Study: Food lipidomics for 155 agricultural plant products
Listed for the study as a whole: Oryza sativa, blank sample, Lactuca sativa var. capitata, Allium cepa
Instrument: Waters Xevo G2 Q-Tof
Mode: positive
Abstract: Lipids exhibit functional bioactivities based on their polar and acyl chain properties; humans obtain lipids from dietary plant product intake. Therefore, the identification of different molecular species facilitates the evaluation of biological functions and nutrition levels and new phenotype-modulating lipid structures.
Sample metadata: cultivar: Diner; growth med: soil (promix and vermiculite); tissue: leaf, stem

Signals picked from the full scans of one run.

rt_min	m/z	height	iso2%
12.64	695.479	3.6e2	-
12.64	758.549	5.0e2	-
12.65	190.960	8.8e2	-
12.65	691.502	3.4e2	-
12.65	129.098	3.4e2	-
12.65	171.136	4.1e2	-
12.66	712.483	5.9e2	-
12.66	118.084	5.2e2	-
12.66	149.025	7.8e2	-
12.66	893.537	3.2e2	-
12.67	241.205	4.0e2	-
12.67	188.958	1.0e3	-
12.67	871.582	5.2e2	-
12.68	715.424	3.8e2	-
12.68	573.495	3.2e2	-
12.69	170.129	1.0e3	-
12.69	672.461	3.2e2	-
12.69	695.460	5.7e2	-
12.69	171.150	4.2e2	-
12.70	279.158	4.5e2	-
12.70	714.501	5.8e2	-
12.70	689.494	6.8e2	-
12.70	241.205	3.4e2	-
12.70	778.543	3.2e2	-
12.71	129.100	3.8e2	-
12.71	142.124	3.2e2	-
12.71	690.497	8.8e2	-
12.71	715.441	4.4e2	-
12.72	693.440	6.4e2	-
12.72	167.035	3.3e2	-
12.72	711.454	4.0e2	-
12.73	170.131	1.0e3	-
12.73	690.511	8.7e2	-
12.73	893.538	3.7e2	-
12.73	693.465	3.9e2	-
12.73	129.103	5.9e2	-
12.73	391.296	3.1e2	-
12.74	710.477	1.1e3	-
12.74	671.461	4.7e2	-
12.75	692.537	3.2e2	-
12.75	712.492	9.2e2	-
12.76	690.493	8.5e2	-
12.76	710.466	7.8e2	-
12.76	694.454	3.5e2	-
12.76	170.128	9.4e2	-
12.77	190.959	1.1e3	-
12.77	188.960	9.9e2	-
12.77	190.956	1.0e3	-
12.77	693.440	6.2e2	-
12.79	171.144	4.2e2	-
12.79	695.470	4.1e2	-
12.79	241.203	3.7e2	-
12.80	690.505	9.5e2	-
12.80	149.025	3.9e2	-
12.81	573.500	3.6e2	-
12.81	118.088	4.6e2	-
12.82	234.056	3.2e2	-
12.82	147.932	1.3e3	-
12.82	190.962	1.1e3	-
12.83	690.518	6.6e2	-
12.83	199.169	4.4e2	-
12.83	170.130	8.1e2	-
12.83	712.499	7.0e2	-
12.84	690.506	9.2e2	-
12.84	573.488	5.1e2	-
12.84	713.488	3.5e2	-
12.84	710.480	6.9e2	-
12.84	671.469	4.6e2	-
12.85	689.498	9.7e2	-
12.86	714.488	6.4e2	-
12.86	716.524	3.2e2	-
12.87	688.473	8.1e2	-
12.87	710.466	8.0e2	-
12.87	711.482	5.0e2	-
12.88	792.559	9.8e2	-
12.88	792.574	6.9e2	-
12.88	672.461	3.3e2	-
12.88	695.452	3.1e2	-
12.89	793.562	6.3e2	-
12.90	712.488	7.9e2	-
12.90	797.509	4.4e2	-
12.90	756.570	7.9e2	-
12.90	391.291	3.3e2	-
12.91	207.150	3.1e2	-
12.92	714.513	5.4e2	-
12.92	279.099	3.0e2	-
12.93	200.062	5.6e2	-
12.93	716.512	5.1e2	-
12.93	780.564	3.6e2	-
12.93	798.504	3.1e2	-
12.94	688.489	1.2e3	-
12.94	146.979	3.9e2	-
12.94	207.164	3.7e2	-
12.94	778.554	4.9e2	-
12.94	573.485	4.0e2	-
12.95	758.555	4.2e2	-
12.95	691.500	5.3e2	-
12.95	712.493	4.9e2	69
12.96	756.556	4.5e2	-
12.96	756.541	4.2e2	-
12.97	118.086	3.9e2	-
12.97	241.207	3.2e2	-
12.97	690.500	6.6e2	-
12.97	689.498	4.5e2	-
12.98	149.932	1.1e3	-
12.98	190.959	9.9e2	-
12.98	129.105	3.5e2	-
12.99	186.045	7.3e2	-
12.99	710.468	5.5e2	-
12.99	714.517	3.7e2	-
13.00	792.534	3.9e2	-
13.00	144.984	6.7e2	-
13.01	792.555	3.0e2	-
13.02	118.089	4.3e2	-
13.02	793.562	3.1e2	-
13.03	714.491	4.8e2	-
13.03	689.509	3.9e2	-
13.03	200.059	5.3e2	-
13.04	170.135	4.2e2	-
13.05	710.492	3.4e2	-
13.05	689.495	3.1e2	-
13.06	129.102	5.8e2	-
13.07	190.960	9.3e2	-
13.08	171.151	4.4e2	-
13.10	197.004	3.7e2	-
13.11	118.087	5.7e2	-
13.11	170.133	3.5e2	-
13.11	155.976	3.1e2	-
13.12	190.958	7.4e2	-
13.16	155.974	4.1e2	-
13.16	118.090	3.5e2	-
13.16	710.478	3.4e2	-
13.18	118.082	3.1e2	-
13.18	190.958	8.6e2	-
13.18	688.487	4.0e2	-
13.19	118.086	6.7e2	-
13.20	182.985	4.7e2	-
13.21	188.959	9.3e2	-
13.21	217.105	3.4e2	-
13.22	197.005	5.7e2	-
13.22	171.149	4.4e2	-
13.24	171.152	3.6e2	-
13.24	103.958	5.3e2	-
13.25	170.130	6.7e2	-
13.25	141.957	4.1e2	-
13.26	105.958	6.0e2	-
13.28	207.157	3.2e2	-
13.29	147.931	1.2e3	-
13.29	190.955	7.2e2	-
13.29	196.999	6.0e2	-
13.30	103.956	8.0e2	-
13.30	171.151	3.3e2	-
13.31	241.200	3.3e2	-
13.31	182.988	3.2e2	-
13.32	197.000	5.4e2	-
13.32	155.977	4.3e2	-
13.34	195.118	4.4e2	-
13.35	118.084	3.6e2	-
13.35	155.973	3.3e2	-
13.35	118.087	7.1e2	-
13.37	188.960	7.4e2	-
13.37	182.984	5.2e2	-
13.38	190.958	8.5e2	-
13.38	155.978	3.1e2	-
13.38	197.004	5.7e2	-
13.39	118.090	4.0e2	-
13.40	147.931	7.9e2	-
13.40	215.026	3.6e2	-
13.41	118.086	5.6e2	-
13.42	170.128	7.1e2	-
13.43	197.002	3.8e2	-
13.44	391.288	3.1e2	-
13.45	182.989	3.1e2	-
13.46	149.932	7.6e2	-
13.47	147.933	8.7e2	-
13.48	171.149	3.8e2	-
13.48	188.961	7.9e2	-
13.49	149.935	5.3e2	-
13.49	170.126	4.5e2	-
13.50	147.929	7.1e2	-
13.51	155.975	3.5e2	-
13.52	182.986	4.9e2	-
13.52	145.983	3.1e2	-
13.53	171.144	3.8e2	-
13.54	182.982	3.5e2	-
13.57	149.932	8.9e2	-
13.57	197.007	4.5e2	-
13.58	197.002	5.7e2	-
13.59	171.148	4.3e2	-
13.60	147.933	8.4e2	-
13.61	190.955	8.1e2	-
13.61	207.156	5.1e2	-
13.61	188.959	7.0e2	-
13.62	197.004	4.1e2	-
13.62	149.931	1.1e3	-
13.64	182.989	5.1e2	-
13.64	118.083	4.8e2	-
13.66	197.001	4.2e2	-
13.67	105.956	4.4e2	-
13.69	182.981	3.3e2	-
